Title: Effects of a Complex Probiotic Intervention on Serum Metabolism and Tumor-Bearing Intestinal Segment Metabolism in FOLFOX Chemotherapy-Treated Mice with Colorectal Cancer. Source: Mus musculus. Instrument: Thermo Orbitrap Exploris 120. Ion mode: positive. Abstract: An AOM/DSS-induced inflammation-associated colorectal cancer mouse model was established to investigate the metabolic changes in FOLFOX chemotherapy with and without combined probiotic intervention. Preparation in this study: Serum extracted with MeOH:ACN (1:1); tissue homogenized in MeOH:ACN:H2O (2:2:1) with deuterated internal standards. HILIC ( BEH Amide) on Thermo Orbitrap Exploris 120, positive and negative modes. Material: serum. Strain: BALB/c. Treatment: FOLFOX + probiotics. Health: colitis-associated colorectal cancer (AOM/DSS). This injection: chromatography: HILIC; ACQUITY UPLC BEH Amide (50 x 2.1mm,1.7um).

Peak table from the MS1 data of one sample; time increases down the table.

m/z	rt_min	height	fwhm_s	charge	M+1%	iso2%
114.055	3.19	1.3e5	11	-	-	-
246.134	3.19	1.2e5	7	-	-	-
140.118	3.19	1.0e5	9	-	-	-
152.071	3.19	9.8e4	8	-	-	-
139.061	3.19	9.6e4	8	-	-	-
106.086	3.19	9.2e4	9	-	-	-
290.269	3.19	7.7e4	9	-	-	-
228.196	3.19	7.1e4	10	-	-	-
165.066	3.19	7.1e4	8	-	-	-
304.061	3.19	7.0e4	8	-	-	-
157.097	3.19	6.9e4	3	-	-	-
136.062	3.19	6.0e4	11	-	-	-
332.162	3.19	5.6e4	11	-	-	-
269.053	3.19	5.4e4	8	-	-	-
137.107	3.19	5.3e4	10	-	-	-
217.118	3.19	5.1e4	5	-	-	-
104.071	3.21	1.8e6	4	-	-	-
127.050	3.21	6.6e5	3	-	-	-
283.140	3.21	1.9e5	2	-	-	-
75.055	3.21	1.8e5	11	-	-	-
146.980	3.21	1.6e5	10	-	-	-
81.045	3.21	1.2e5	10	-	-	-
144.066	3.21	1.1e5	11	-	-	-
200.176	3.21	9.8e4	5	-	-	-
213.087	3.21	9.0e4	8	-	-	-
216.134	3.21	8.0e4	11	-	-	-
214.144	3.21	7.0e4	4	-	-	-
154.061	3.21	6.5e4	9	-	-	-
195.123	3.21	5.5e4	9	-	-	-
102.055	3.21	5.5e4	12	-	-	-
84.126	3.22	2.4e6	2	1	3	8
190.107	3.22	2.0e6	3	1	9	-
122.081	3.22	8.9e4	9	-	-	-
193.154	3.22	7.7e4	3	-	-	-
199.101	3.22	7.4e4	5	-	-	-
161.092	3.22	5.8e4	7	-	-	-
159.194	3.23	3.5e6	3	-	-	-
143.081	3.23	1.5e6	4	1	7	-
372.238	3.23	3.1e5	4	1	19	-
123.088	3.23	2.3e5	3	-	-	-
114.032	3.23	2.0e5	3	-	-	-
158.188	3.23	1.9e5	2	-	-	-
181.037	3.23	1.4e5	3	-	-	-
77.073	3.23	1.3e5	3	-	-	-
205.086	3.23	9.1e4	12	-	-	-
148.060	3.23	5.1e4	9	-	-	-
167.244	3.24	5.6e5	3	-	-	-
83.120	3.24	3.4e5	4	-	-	-
85.135	3.24	2.8e5	3	-	-	-
85.137	3.24	1.4e5	3	-	-	-
87.136	3.24	1.2e5	3	-	-	-
370.222	3.24	1.2e5	4	1	24	-
88.022	3.24	7.3e4	12	-	-	-
188.081	3.24	7.0e4	3	-	-	-
148.043	3.26	2.4e6	3	-	-	-
166.086	3.26	8.8e5	4	-	-	-
146.081	3.26	6.8e5	2	-	-	-
196.097	3.26	4.6e5	3	-	-	-
85.136	3.26	3.0e5	2	-	-	-
177.087	3.26	1.1e5	7	-	-	-
202.211	3.26	6.3e4	3	-	-	-
283.062	3.27	3.4e6	3	-	-	-
126.102	3.27	2.8e6	2	1	7	-
185.093	3.27	2.4e5	2	-	-	-
183.113	3.27	1.6e5	3	-	-	-
188.176	3.27	1.1e5	12	-	-	-
230.186	3.27	8.1e4	3	-	-	-
107.114	3.28	1.2e6	2	-	-	-
98.058	3.28	6.2e5	2	-	-	-
810.913	3.29	2.7e6	2	-	-	-
520.919	3.29	2.7e6	2	-	-	-
438.916	3.29	2.5e6	2	-	-	-
284.972	3.29	9.2e5	8	-	-	-
1124.970	3.30	3.2e6	5	1	24	-
838.962	3.30	1.3e6	5	-	-	-
448.978	3.30	8.2e5	5	-	-	-
135.003	3.30	7.3e5	7	-	-	-
435.979	3.30	7.1e5	5	-	-	-
271.973	3.30	5.6e5	8	-	-	-
516.986	3.32	3.5e6	6	1	22	-
1154.494	3.32	2.0e6	3	-	-	-
666.985	3.32	1.5e6	3	-	-	-
584.982	3.32	1.3e6	3	-	-	-
498.969	3.32	1.1e6	7	-	-	-
582.995	3.32	9.9e5	5	-	-	-
664.998	3.32	9.0e5	5	-	-	-
299.009	3.32	9.0e5	6	-	-	-
418.988	3.32	8.0e5	5	-	-	-
73.553	3.32	7.2e5	5	-	-	-
146.019	3.32	6.5e5	7	-	-	-
85.945	3.32	5.3e5	3	-	-	-
301.141	3.32	4.8e5	11	-	-	-
1031.489	3.33	3.4e6	5	2	98	-
102.781	3.33	3.4e6	3	-	-	-
1130.534	3.33	3.2e6	3	-	-	-
1072.491	3.33	3.2e6	4	-	-	-
1089.531	3.33	3.1e6	3	-	-	-
1183.515	3.33	2.3e6	3	-	-	-
111.892	3.33	2.2e6	3	-	-	-
1171.537	3.33	1.9e6	3	2	213	-
